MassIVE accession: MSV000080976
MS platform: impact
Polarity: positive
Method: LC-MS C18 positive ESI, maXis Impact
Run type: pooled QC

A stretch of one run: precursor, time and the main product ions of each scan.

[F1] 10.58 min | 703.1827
m/z 117.0945(46) / 175.1351(40) / 186.1266(29) / 233.1772(19) / 313.2000(25) / 331.2088(21) / 351.2251(26) / 371.2408(22) / 380.2462(48) / 380.7495(23) / 389.2509(50) / 409.2683(79) / 409.7691(33) / 438.2885(75) / 438.7906(31) / 447.2916(69) / 467.3096(75) / 467.8108(24) / 496.3304(52) / 496.8327(28) / 505.3342(55) / 525.3495(46) / 554.3718(33) / 563.3735(50) / 583.3967(21) / 621.4177(60) / 679.4606(69) / 701.4789(100).

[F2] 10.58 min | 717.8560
m/z 117.0942(87) / 157.1246(52) / 175.1353(65) / 186.1261(45) / 233.1763(66) / 373.2365(50) / 380.2480(59) / 389.2519(64) / 402.2608(78) / 409.2683(72) / 431.2792(74) / 433.2778(69) / 438.2887(69) / 447.2933(71) / 460.3008(100) / 467.3083(83) / 489.3220(80) / 491.3207(70) / 496.3315(52) / 505.3361(68) / 518.3423(59) / 547.3648(58) / 549.3597(44) / 563.3773(68) / 607.4006(46) / 621.4170(66) / 665.4445(70) / 679.4626(77).

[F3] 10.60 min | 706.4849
m/z 117.0944(6) / 175.1358(4) / 186.1263(3) / 233.1768(3) / 313.1999(3) / 380.2473(7) / 389.2513(7) / 409.2685(9) / 409.7699(3) / 438.2881(9) / 438.7893(5) / 447.2928(9) / 467.3087(9) / 467.8125(4) / 496.3310(8) / 496.8329(5) / 505.3324(8) / 525.3524(6) / 525.8530(4) / 554.3716(5) / 563.3770(6) / 583.3922(3) / 621.4194(8) / 679.4576(8) / 680.4622(4) / 686.8038(5) / 687.1390(5) / 706.4850(100).

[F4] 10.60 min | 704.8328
m/z 117.0943(55) / 175.1360(57) / 186.1264(31) / 233.1759(33) / 380.2468(49) / 389.2519(64) / 409.2676(62) / 409.7697(30) / 438.2893(82) / 438.7910(35) / 447.2934(100) / 448.2950(31) / 467.3094(69) / 467.8105(43) / 496.3304(62) / 496.8306(34) / 505.3341(73) / 525.3517(46) / 554.3728(35) / 563.3772(75) / 621.4182(75) / 679.4590(86) / 680.4637(34) / 686.8022(30) / 701.4807(36) / 701.8132(64) / 702.1502(44) / 703.2221(36).

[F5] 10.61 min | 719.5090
m/z 117.0941(100) / 157.1255(51) / 175.1349(86) / 375.2345(48) / 380.2457(64) / 389.2509(76) / 402.2598(65) / 409.2694(58) / 431.2815(78) / 433.2758(79) / 438.2908(84) / 447.2934(97) / 460.3042(97) / 467.3107(78) / 489.3212(87) / 489.8245(46) / 491.3196(72) / 496.3329(69) / 496.8322(51) / 505.3348(81) / 518.3439(58) / 525.3505(50) / 549.3602(48) / 563.3759(70) / 607.3998(61) / 621.4189(70) / 665.4431(87) / 679.4609(91).

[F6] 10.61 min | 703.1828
m/z 117.0943(51) / 157.1256(27) / 175.1353(43) / 186.1267(35) / 233.1764(37) / 351.2267(36) / 380.2462(62) / 389.2517(69) / 409.2677(96) / 409.7688(36) / 438.2885(87) / 438.7898(38) / 447.2926(100) / 467.3101(91) / 467.8111(38) / 496.3297(76) / 496.8315(36) / 505.3357(79) / 525.3508(60) / 525.8517(29) / 554.3721(41) / 563.3767(64) / 583.3913(31) / 621.4185(78) / 622.4208(27) / 679.4604(86) / 680.4626(35) / 701.4787(49).

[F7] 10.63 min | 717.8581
m/z 117.0944(100) / 175.1354(67) / 373.2401(54) / 375.2360(52) / 380.2476(70) / 389.2518(70) / 402.2596(85) / 409.2679(86) / 431.2819(87) / 433.2788(71) / 438.2880(91) / 438.7905(50) / 447.2928(86) / 460.3020(81) / 467.3098(75) / 489.3221(84) / 489.8264(54) / 491.3183(64) / 496.3304(72) / 505.3348(77) / 518.3435(70) / 547.3651(55) / 549.3620(55) / 563.3774(59) / 607.4016(55) / 621.4180(72) / 665.4442(62) / 679.4603(79).

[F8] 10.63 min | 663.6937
m/z 87.0474(6) / 117.0952(9) / 133.0883(7) / 144.0805(6) / 158.9681(8) / 175.1389(6) / 226.9548(14) / 233.1768(6) / 389.2487(6) / 409.7708(5) / 424.2727(5) / 438.2896(5) / 446.2851(5) / 447.2857(9) / 467.3108(8) / 489.3215(5) / 496.3318(7) / 505.3329(5) / 525.3511(7) / 525.8521(7) / 540.3644(6) / 549.3388(5) / 563.3659(6) / 576.3837(5) / 583.3900(5) / 606.4020(5) / 621.4105(5) / 663.6922(100).

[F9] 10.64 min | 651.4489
m/z 117.0944(37) / 133.0891(28) / 144.0811(24) / 158.9687(24) / 175.1353(28) / 226.9529(35) / 389.2484(36) / 431.2912(25) / 432.2730(33) / 446.2800(24) / 447.2931(32) / 476.2996(25) / 498.3183(25) / 504.3269(38) / 526.3455(32) / 533.3499(34) / 540.3589(24) / 547.3617(24) / 548.8560(25) / 591.8964(27) / 648.1053(53) / 648.4412(100) / 648.7782(70) / 648.9305(37) / 649.1220(33) / 649.1878(49) / 649.4371(62) / 651.4446(61).

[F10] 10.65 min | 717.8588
m/z 117.0950(100) / 175.1362(47) / 373.2391(50) / 375.2378(48) / 380.2487(54) / 389.2538(55) / 402.2608(59) / 409.2678(71) / 431.2832(79) / 433.2796(71) / 438.2892(67) / 447.2935(81) / 460.3017(59) / 467.3128(75) / 489.3231(88) / 489.8266(40) / 491.3210(54) / 496.3332(67) / 505.3367(61) / 518.3449(58) / 518.8461(37) / 525.3547(43) / 547.3619(37) / 563.3794(57) / 607.4047(51) / 621.4187(62) / 665.4487(57) / 679.4628(61).

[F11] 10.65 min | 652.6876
m/z 117.0956(6) / 133.0880(5) / 226.9560(6) / 389.2613(5) / 417.2703(4) / 431.2794(6) / 438.2913(6) / 439.2749(4) / 446.2859(4) / 447.2907(4) / 453.3000(5) / 467.3132(4) / 469.2939(5) / 482.3160(6) / 496.3338(4) / 505.3261(4) / 511.3372(5) / 519.3357(4) / 525.3536(4) / 540.3563(5) / 555.3622(4) / 563.3699(4) / 570.3773(4) / 583.3943(4) / 614.3991(5) / 621.4056(4) / 637.4100(4) / 652.6877(100).

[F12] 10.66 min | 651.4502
m/z 117.0943(38) / 175.1329(22) / 226.9528(25) / 388.2391(24) / 417.2673(39) / 431.2763(22) / 446.2867(27) / 447.2937(30) / 453.2967(34) / 475.3066(24) / 489.3215(27) / 505.3189(23) / 511.3325(23) / 512.3292(27) / 525.3566(31) / 526.3391(31) / 555.3691(25) / 569.3867(26) / 584.3782(30) / 606.4023(28) / 621.4111(23) / 648.1079(49) / 648.4410(100) / 648.7865(33) / 649.1136(26) / 649.1876(27) / 649.4196(37) / 651.4417(43).

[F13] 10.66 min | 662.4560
m/z 87.0479(84) / 117.0943(59) / 133.0907(48) / 157.1255(40) / 175.1365(59) / 226.9546(56) / 377.2173(36) / 389.2508(49) / 409.2710(56) / 438.2897(62) / 439.2828(40) / 447.2960(44) / 467.3134(55) / 483.3124(53) / 496.3297(62) / 511.3424(40) / 525.3525(51) / 526.3457(35) / 541.3519(35) / 554.3755(58) / 563.3717(41) / 583.3936(62) / 658.9567(42) / 659.1955(90) / 659.4543(100) / 659.7011(56) / 659.9495(42) / 660.1963(42).

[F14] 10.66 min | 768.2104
m/z 99.0846(61) / 117.0955(100) / 157.1250(65) / 175.1359(78) / 186.1279(52) / 226.9538(75) / 233.1786(59) / 388.2472(58) / 389.2511(52) / 405.2465(56) / 409.2646(45) / 417.2655(66) / 446.2894(57) / 447.2961(73) / 463.2920(49) / 467.3112(48) / 475.3069(55) / 505.3337(57) / 533.3477(60) / 563.3802(56) / 679.4623(66) / 695.4617(47) / 720.8323(54) / 721.1621(84) / 721.5018(51) / 737.5084(66) / 764.8538(57) / 765.5237(62).

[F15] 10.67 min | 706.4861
m/z 117.0945(5) / 175.1356(4) / 186.1273(3) / 313.2001(3) / 351.2266(3) / 380.2479(6) / 380.7494(3) / 389.2511(7) / 409.2688(7) / 409.7702(3) / 438.2892(9) / 438.7918(4) / 447.2932(8) / 467.3097(9) / 467.8120(4) / 496.3295(8) / 496.8322(4) / 505.3341(6) / 525.3523(5) / 525.8533(3) / 554.3718(4) / 554.8765(3) / 563.3766(6) / 583.3920(3) / 621.4174(7) / 679.4603(9) / 680.4625(3) / 706.4861(100).

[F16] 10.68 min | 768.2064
m/z 99.0847(53) / 117.0947(100) / 175.1362(60) / 226.9547(51) / 233.1762(41) / 359.2222(39) / 388.2482(36) / 389.2506(43) / 405.2454(51) / 409.2678(39) / 417.2664(40) / 438.2880(37) / 446.2828(58) / 447.2917(70) / 463.2860(38) / 467.3105(40) / 475.3052(39) / 496.3357(48) / 504.3271(42) / 505.3313(46) / 533.3456(39) / 562.3768(45) / 563.3771(38) / 591.3922(52) / 695.4593(41) / 721.1590(58) / 737.5007(53) / 753.4969(42).

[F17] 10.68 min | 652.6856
m/z 99.0862(3) / 133.0902(5) / 157.1250(3) / 158.9675(4) / 226.9528(3) / 333.1934(3) / 380.2468(3) / 382.2415(3) / 388.7490(3) / 409.2674(4) / 438.2802(5) / 438.7928(4) / 439.2870(3) / 447.2913(5) / 453.2945(5) / 467.3111(6) / 468.2980(4) / 482.3159(3) / 496.3318(4) / 504.3294(3) / 519.3273(3) / 525.3573(4) / 554.3671(4) / 555.3708(4) / 621.4214(6) / 649.4260(4) / 649.9274(3) / 652.6859(100).

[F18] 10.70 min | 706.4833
m/z 117.0942(5) / 175.1349(4) / 186.1263(3) / 233.1759(3) / 313.2000(3) / 351.2248(3) / 371.2407(3) / 380.2461(6) / 389.2504(6) / 409.2671(8) / 409.7689(3) / 438.2883(9) / 438.7898(4) / 447.2914(8) / 467.3098(8) / 467.8109(4) / 496.3304(7) / 496.8310(4) / 505.3318(6) / 525.3510(5) / 525.8517(3) / 554.3710(4) / 563.3748(6) / 583.3912(3) / 621.4167(7) / 679.4569(8) / 680.4597(3) / 706.4839(100).

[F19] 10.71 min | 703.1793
m/z 117.0945(49) / 175.1349(47) / 186.1266(29) / 313.1978(33) / 351.2258(29) / 380.2458(50) / 389.2508(65) / 409.2669(84) / 409.7693(40) / 438.2873(92) / 438.7896(38) / 447.2917(100) / 467.3071(92) / 467.8107(39) / 496.3291(79) / 496.8305(36) / 505.3330(72) / 525.3500(60) / 525.8524(29) / 554.3699(40) / 563.3760(69) / 583.3912(30) / 621.4156(65) / 679.4577(84) / 680.4606(29) / 699.9655(30) / 700.2128(37) / 700.4667(34).

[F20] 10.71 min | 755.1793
m/z 117.0940(7) / 175.1350(3) / 380.2477(4) / 395.2506(4) / 409.2663(5) / 419.2616(4) / 424.2708(4) / 438.2885(7) / 447.2929(5) / 453.2934(7) / 467.3073(4) / 482.3137(6) / 496.3290(4) / 505.3315(4) / 511.3336(5) / 540.3578(5) / 540.8570(4) / 563.3755(4) / 621.4174(4) / 651.4236(3) / 679.4586(4) / 706.1478(9) / 706.4893(9) / 706.8201(4) / 707.1504(3) / 709.4666(4) / 737.4990(5) / 755.1831(100).

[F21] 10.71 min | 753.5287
m/z 99.0835(37) / 117.0945(61) / 175.1351(58) / 233.1762(39) / 409.2636(35) / 424.2708(40) / 438.2888(51) / 447.2918(37) / 453.2893(45) / 467.3108(34) / 482.3131(51) / 496.3279(39) / 505.3312(38) / 511.3331(65) / 525.3551(39) / 540.3602(41) / 563.3752(33) / 593.3851(47) / 621.4199(36) / 679.4559(38) / 706.1477(75) / 706.4840(100) / 706.8218(53) / 709.4604(41) / 737.4966(48) / 750.1731(33) / 750.5066(55) / 750.8392(39).

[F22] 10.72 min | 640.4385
m/z 115.0786(100) / 117.0930(88) / 133.0885(57) / 157.1253(82) / 381.2317(75) / 395.2513(53) / 409.2739(82) / 424.2669(61) / 431.2726(67) / 453.2950(52) / 461.2842(61) / 482.3134(71) / 496.8334(68) / 504.3256(50) / 517.3376(52) / 518.3358(70) / 519.3306(54) / 525.3472(90) / 535.3387(51) / 540.3574(63) / 598.8964(51) / 621.4177(56) / 637.4242(71).

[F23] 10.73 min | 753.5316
m/z 117.0949(80) / 157.1246(43) / 175.1353(62) / 186.1259(46) / 389.2510(51) / 395.2518(50) / 409.2659(59) / 419.2639(50) / 424.2732(61) / 438.2876(51) / 447.2916(67) / 453.2907(50) / 467.3076(48) / 477.3018(41) / 496.3331(41) / 505.3299(49) / 511.3354(56) / 535.3423(42) / 540.3561(46) / 563.3754(43) / 651.4316(43) / 679.4595(60) / 706.1540(96) / 706.4856(100) / 706.8211(57) / 709.4647(42) / 737.4985(67) / 750.5126(58).

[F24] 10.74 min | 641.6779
m/z 175.1361(5) / 216.9228(3) / 349.1783(3) / 388.2534(3) / 389.2453(4) / 409.2700(3) / 424.2779(3) / 431.2794(4) / 438.2852(8) / 446.2762(4) / 453.7891(3) / 467.3121(3) / 475.2987(3) / 496.3293(3) / 497.3287(3) / 505.3205(6) / 511.3326(6) / 518.3354(5) / 519.3368(3) / 547.3603(6) / 548.3526(4) / 570.3666(4) / 577.3799(3) / 581.3544(4) / 617.4151(3) / 621.4070(3) / 639.3901(4) / 641.6780(100).

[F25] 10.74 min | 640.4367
m/z 87.0483(53) / 117.0951(44) / 133.0876(100) / 157.1249(47) / 349.1845(41) / 388.2450(42) / 402.2427(45) / 409.2659(76) / 431.2777(98) / 438.2845(52) / 453.2861(43) / 460.8027(51) / 467.3085(87) / 467.8100(40) / 482.3116(42) / 496.3308(49) / 496.8388(41) / 505.3320(78) / 518.3356(74) / 525.3554(56) / 525.8405(48) / 547.3532(42) / 548.3578(41) / 563.3547(47) / 576.8993(41) / 621.4172(47) / 637.3968(41) / 638.1818(53).

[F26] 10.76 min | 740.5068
m/z 117.0939(6) / 175.1343(5) / 375.2321(4) / 380.2461(5) / 389.2502(5) / 402.2607(5) / 409.2656(5) / 431.2830(5) / 433.2776(5) / 438.2894(5) / 447.2917(7) / 460.3042(6) / 467.3079(7) / 489.3156(5) / 491.3177(4) / 496.3294(5) / 505.3338(4) / 547.3602(3) / 563.3763(5) / 576.3862(3) / 607.4029(4) / 621.4150(4) / 720.8265(10) / 721.1603(9) / 721.4924(8) / 721.8318(4) / 737.4999(6) / 740.5065(100).

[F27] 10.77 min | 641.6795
m/z 87.0499(4) / 157.1237(3) / 175.1346(3) / 216.9239(4) / 313.2036(3) / 371.2394(5) / 389.2436(5) / 402.2548(3) / 409.2652(5) / 438.2899(6) / 447.2883(5) / 460.3024(6) / 467.3148(4) / 467.8140(4) / 482.3206(3) / 483.2982(3) / 505.3265(5) / 511.3332(3) / 525.3488(4) / 525.8517(5) / 534.8322(5) / 554.3756(5) / 555.3640(4) / 569.3767(3) / 581.3441(3) / 598.4018(4) / 639.3947(5) / 641.6780(100).

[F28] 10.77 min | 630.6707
m/z 89.0631(4) / 90.9812(4) / 158.9672(14) / 226.9526(20) / 292.1767(4) / 380.7488(4) / 389.2504(4) / 402.2578(5) / 409.2614(3) / 431.2805(6) / 431.7748(4) / 438.2886(4) / 438.7871(4) / 447.2927(4) / 453.2915(5) / 467.3125(6) / 468.3069(5) / 497.3247(4) / 525.3461(7) / 541.3473(6) / 547.3685(4) / 605.3958(4) / 623.3955(4) / 628.0905(4) / 628.4102(5) / 628.7531(5) / 629.0892(4) / 630.6697(100).

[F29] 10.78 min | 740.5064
m/z 117.0952(6) / 351.2240(4) / 375.2365(4) / 389.2510(4) / 402.2583(5) / 409.2668(6) / 431.2785(6) / 433.2758(4) / 438.2879(7) / 447.2924(5) / 460.2993(8) / 467.3064(6) / 489.3211(5) / 496.3288(6) / 525.3514(4) / 547.3617(4) / 563.3703(4) / 607.3973(5) / 621.4180(4) / 665.4436(4) / 679.4549(5) / 720.8212(5) / 721.1571(5) / 721.4993(4) / 723.4880(4) / 737.5035(6) / 738.5038(4) / 740.5067(100).

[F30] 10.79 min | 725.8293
m/z 87.0480(4) / 117.0938(6) / 371.2433(5) / 380.2475(6) / 389.2492(7) / 409.2670(9) / 409.7685(5) / 438.2884(9) / 438.7895(6) / 447.2935(8) / 467.3097(10) / 467.8085(6) / 496.3285(11) / 496.8303(5) / 505.3312(6) / 525.3540(9) / 554.3707(6) / 563.3760(6) / 621.4153(8) / 679.4602(8) / 706.1492(37) / 706.4846(47) / 706.8191(24) / 707.1535(9) / 707.4836(4) / 722.1642(5) / 722.4812(4) / 725.8305(100).

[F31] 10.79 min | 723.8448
m/z 117.0944(9) / 175.1348(10) / 389.2529(8) / 409.2680(11) / 438.2869(11) / 438.7879(6) / 447.2929(13) / 467.3093(9) / 467.8083(6) / 496.3313(11) / 496.8326(6) / 505.3360(9) / 525.3500(7) / 525.8577(5) / 554.3723(6) / 563.3759(8) / 621.4201(12) / 679.4578(11) / 706.1511(27) / 706.4837(24) / 706.8158(10) / 720.8251(92) / 721.1586(100) / 721.4944(78) / 721.8250(35) / 721.9793(5) / 722.1649(13) / 722.2283(10).

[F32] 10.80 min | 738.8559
m/z 117.0950(100) / 175.1352(88) / 233.1742(60) / 373.2380(63) / 375.2381(50) / 380.2462(54) / 389.2491(63) / 409.2701(66) / 431.2806(71) / 433.2767(63) / 438.2861(96) / 447.2931(80) / 460.3006(89) / 467.3083(100) / 489.3240(71) / 491.3204(57) / 496.3290(85) / 505.3322(67) / 518.3439(84) / 525.3504(65) / 549.3607(61) / 621.4182(53) / 665.4463(66) / 679.4554(65) / 723.4861(87) / 735.4914(93) / 735.8309(72) / 736.1688(62).

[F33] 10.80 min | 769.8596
m/z 87.0477(4) / 117.0940(5) / 157.1245(4) / 165.1045(4) / 175.1348(5) / 186.1268(4) / 226.9528(5) / 389.2491(4) / 405.2449(4) / 409.2655(4) / 417.2670(5) / 438.2894(7) / 438.7905(3) / 446.2881(7) / 447.2881(6) / 467.3098(6) / 475.3065(4) / 504.3266(7) / 505.3305(5) / 533.3503(4) / 562.3704(4) / 563.3752(4) / 591.3894(4) / 621.4208(5) / 679.4620(5) / 737.5006(4) / 753.5035(3) / 769.8581(100).

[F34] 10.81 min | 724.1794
m/z 87.0483(8) / 117.0950(18) / 175.1354(13) / 186.1278(9) / 380.2458(11) / 389.2512(16) / 409.2667(19) / 438.2890(23) / 438.7895(9) / 447.2914(20) / 467.3104(21) / 496.3297(13) / 505.3321(19) / 525.3508(13) / 554.3693(12) / 563.3747(15) / 621.4189(17) / 679.4608(16) / 706.1515(30) / 706.4841(40) / 706.8228(17) / 720.8250(65) / 721.1600(100) / 721.4940(74) / 721.8305(31) / 722.1613(13) / 722.2274(11) / 722.4890(10).

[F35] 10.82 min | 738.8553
m/z 117.0943(100) / 157.1259(60) / 175.1349(91) / 233.1778(70) / 375.2351(54) / 389.2486(64) / 409.2658(59) / 431.2800(92) / 433.2765(73) / 438.2905(83) / 447.2932(64) / 460.3003(92) / 467.3085(68) / 489.3201(72) / 491.3162(54) / 496.3295(64) / 505.3335(64) / 518.3442(58) / 525.3477(68) / 547.3639(54) / 563.3715(72) / 607.4011(61) / 621.4147(70) / 679.4579(72) / 723.4829(67) / 735.5026(59) / 735.8362(56) / 736.4907(67).

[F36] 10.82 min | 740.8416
m/z 117.0943(9) / 175.1358(5) / 373.2378(6) / 380.2466(6) / 389.2517(6) / 402.2577(6) / 409.2665(10) / 431.2789(9) / 433.2778(6) / 438.2886(8) / 447.2922(8) / 460.3005(6) / 467.3075(7) / 489.3210(9) / 489.8248(5) / 491.3209(6) / 496.3291(8) / 518.3425(6) / 525.3542(6) / 547.3618(6) / 549.3594(5) / 576.3838(6) / 621.4175(6) / 665.4445(7) / 679.4599(6) / 723.4887(6) / 737.4982(7) / 740.8421(100).

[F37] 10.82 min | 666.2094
m/z 99.0863(12) / 117.0953(23) / 157.1230(12) / 175.1358(16) / 226.9534(38) / 359.2231(11) / 380.2454(23) / 409.2658(17) / 438.2889(23) / 447.2880(18) / 467.3096(21) / 467.8151(13) / 475.3058(18) / 496.3314(27) / 505.3332(14) / 525.3456(15) / 526.3450(18) / 547.3674(12) / 554.3702(16) / 554.8772(16) / 563.3756(12) / 583.3830(14) / 663.4390(39) / 663.6952(51) / 663.9412(52) / 664.1953(28) / 664.4380(20) / 666.2078(100).

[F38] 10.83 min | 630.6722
m/z 117.0947(4) / 158.9678(9) / 175.1366(5) / 226.9538(18) / 373.2399(4) / 380.2506(6) / 389.2546(4) / 409.2654(6) / 433.2748(4) / 438.2894(4) / 447.2907(4) / 453.2912(4) / 454.2898(4) / 467.3026(6) / 467.8059(5) / 468.3139(4) / 496.3281(8) / 496.8303(4) / 554.3768(3) / 570.3672(4) / 583.3922(4) / 595.3646(6) / 627.3954(4) / 628.4111(5) / 628.7610(7) / 628.9093(4) / 629.1007(7) / 630.6715(100).

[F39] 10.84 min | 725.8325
m/z 99.0854(3) / 117.0949(7) / 175.1362(4) / 186.1269(5) / 351.2272(4) / 380.2461(7) / 389.2498(7) / 409.2672(9) / 409.7703(4) / 438.2889(11) / 438.7900(6) / 447.2924(9) / 467.3098(11) / 467.8098(7) / 496.3317(9) / 496.8310(6) / 505.3337(7) / 525.3509(7) / 525.8562(4) / 554.3703(6) / 563.3763(7) / 583.3960(4) / 621.4189(7) / 679.4609(7) / 706.1521(11) / 706.4846(12) / 706.8165(7) / 725.8332(100).

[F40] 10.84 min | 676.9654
m/z 117.0943(52) / 133.0881(33) / 175.1356(41) / 409.2728(30) / 417.2610(36) / 424.2696(38) / 431.2793(36) / 438.2895(31) / 438.7841(32) / 439.2818(45) / 467.3101(39) / 475.3033(34) / 490.3157(42) / 525.3534(53) / 526.3367(41) / 533.3439(36) / 547.3718(34) / 547.8682(33) / 555.3596(31) / 562.3669(48) / 563.3643(45) / 613.4071(33) / 621.4087(33) / 656.4481(33) / 674.7035(45) / 674.9495(59) / 675.4537(37) / 676.9642(100).

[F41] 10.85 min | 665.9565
m/z 117.0928(19) / 226.9527(37) / 380.2433(17) / 389.2466(21) / 409.2654(22) / 438.2883(32) / 438.7939(19) / 446.2870(17) / 447.2937(20) / 467.3104(17) / 467.8120(25) / 505.3327(16) / 525.3486(33) / 533.3473(17) / 554.3677(36) / 562.3721(17) / 583.3906(26) / 584.3868(19) / 591.8910(16) / 612.4080(18) / 621.4166(15) / 641.4413(18) / 663.4457(60) / 663.6879(42) / 663.9446(42) / 664.2017(17) / 664.4444(24) / 665.9572(100).

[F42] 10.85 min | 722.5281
m/z 117.0945(41) / 157.1254(25) / 175.1363(35) / 233.1768(28) / 313.1994(23) / 351.2270(26) / 371.2418(23) / 380.2466(38) / 389.2524(42) / 409.2673(68) / 409.7704(25) / 438.2881(77) / 438.7897(42) / 447.2939(52) / 467.3094(74) / 467.8088(29) / 496.3309(70) / 496.8298(37) / 505.3326(54) / 525.3506(47) / 554.3743(36) / 554.8748(26) / 563.3776(42) / 583.3948(25) / 621.4186(54) / 679.4586(54) / 680.4630(23) / 720.8272(100).

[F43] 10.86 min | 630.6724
m/z 117.0953(6) / 133.0901(5) / 158.9678(12) / 226.9539(17) / 363.2035(3) / 367.2205(4) / 380.2551(5) / 409.2632(4) / 431.2817(5) / 438.2879(7) / 467.3077(4) / 468.3056(4) / 483.3137(7) / 489.3177(5) / 496.3281(6) / 525.3568(7) / 525.8577(4) / 541.8455(4) / 548.3578(5) / 563.3719(3) / 609.3901(3) / 622.4254(4) / 628.4022(5) / 628.7512(4) / 628.9153(5) / 629.0908(5) / 630.6714(100).

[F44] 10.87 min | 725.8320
m/z 117.0947(6) / 175.1351(5) / 313.1998(3) / 351.2262(4) / 380.2479(6) / 389.2515(7) / 409.2693(9) / 409.7704(5) / 438.2883(11) / 438.7906(5) / 447.2928(8) / 467.3100(10) / 467.8117(6) / 496.3311(8) / 496.8333(5) / 505.3329(7) / 525.3507(7) / 525.8505(4) / 554.3721(6) / 563.3766(6) / 583.3909(3) / 621.4167(6) / 679.4612(9) / 680.4649(3) / 706.1505(6) / 706.4868(6) / 706.8159(4) / 725.8320(100).

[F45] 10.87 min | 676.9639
m/z 87.0477(56) / 117.0949(91) / 133.0885(44) / 175.1330(59) / 233.1750(32) / 351.2283(40) / 438.2906(59) / 446.7866(37) / 447.2886(42) / 460.2976(42) / 467.3034(47) / 467.8099(35) / 468.3039(32) / 490.3149(34) / 496.3297(40) / 505.3333(34) / 507.3142(33) / 518.3381(47) / 519.8418(33) / 526.3412(41) / 548.3546(32) / 554.3761(35) / 555.3649(53) / 584.3845(35) / 621.4099(47) / 656.4431(52) / 675.4454(89) / 676.9614(100).

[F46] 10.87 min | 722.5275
m/z 117.0944(62) / 175.1362(45) / 186.1276(41) / 313.1991(33) / 331.2097(29) / 351.2267(33) / 371.2404(39) / 380.2474(82) / 389.2523(73) / 409.2683(76) / 409.7708(44) / 438.2912(99) / 438.7905(60) / 447.2927(82) / 467.3091(100) / 467.8105(56) / 496.3309(98) / 496.8308(40) / 505.3365(81) / 525.3511(82) / 525.8547(36) / 554.3723(49) / 554.8752(29) / 563.3732(68) / 583.3937(35) / 621.4177(59) / 679.4598(85) / 720.8279(71).

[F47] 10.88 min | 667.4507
m/z 117.0949(9) / 157.1249(6) / 158.9673(7) / 226.9523(10) / 359.2201(6) / 380.2439(8) / 389.2502(6) / 409.2665(11) / 417.2654(9) / 438.2898(12) / 446.2877(9) / 453.2940(8) / 467.3083(9) / 475.3023(8) / 482.3134(6) / 496.3342(13) / 496.8344(6) / 505.3298(7) / 525.3537(8) / 526.3444(7) / 526.8497(6) / 533.3507(6) / 554.3688(12) / 554.8826(6) / 583.3979(8) / 583.8965(6) / 591.3887(6) / 667.4485(100).

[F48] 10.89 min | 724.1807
m/z 117.0947(71) / 157.1242(28) / 175.1355(48) / 186.1264(38) / 313.2019(31) / 380.2473(49) / 389.2512(69) / 409.2669(92) / 409.7702(45) / 438.2897(96) / 438.7906(42) / 447.2930(100) / 467.3097(97) / 467.8122(37) / 496.3311(68) / 496.8322(42) / 505.3317(70) / 525.3505(63) / 525.8536(32) / 554.3715(40) / 563.3755(71) / 583.3925(29) / 621.4169(76) / 679.4612(95) / 680.4661(32) / 720.8269(28) / 721.1613(44) / 721.4956(39).

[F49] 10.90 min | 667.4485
m/z 117.0947(8) / 158.9662(10) / 175.1342(8) / 226.9531(13) / 371.2460(6) / 380.2436(6) / 391.2314(6) / 405.2463(7) / 409.2630(9) / 410.2640(6) / 438.2863(9) / 438.7856(6) / 447.2995(6) / 467.3154(7) / 475.3066(12) / 496.3298(12) / 497.3261(6) / 504.3304(9) / 525.3495(9) / 525.8516(6) / 526.3486(5) / 540.3630(6) / 554.3683(7) / 562.3683(6) / 583.3903(7) / 583.8950(8) / 591.3915(8) / 667.4487(100).

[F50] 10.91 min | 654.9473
m/z 117.0929(29) / 158.9658(33) / 216.9288(22) / 226.9515(36) / 233.1760(23) / 359.2276(23) / 388.2487(26) / 389.2488(23) / 410.2605(35) / 417.2603(25) / 467.3117(40) / 467.8123(27) / 468.2996(24) / 475.2983(34) / 482.3107(23) / 496.3304(34) / 505.3412(26) / 511.3407(30) / 525.8463(35) / 526.3385(36) / 540.3512(22) / 554.3699(24) / 651.6918(27) / 652.4377(77) / 652.6843(100) / 652.9377(50) / 653.1905(33) / 653.4399(41).

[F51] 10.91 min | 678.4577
m/z 117.0940(6) / 133.0913(7) / 157.1261(6) / 380.2479(7) / 389.2573(7) / 409.2644(7) / 438.2847(6) / 447.2880(7) / 467.3022(6) / 476.2979(6) / 489.3244(7) / 496.3337(7) / 496.8299(7) / 497.3216(6) / 518.3389(6) / 525.3500(7) / 525.8499(6) / 526.3521(7) / 540.3539(7) / 547.3670(6) / 554.3800(8) / 555.3651(6) / 563.3797(6) / 576.3793(6) / 591.3915(7) / 675.4484(10) / 675.9415(5) / 678.4532(100).
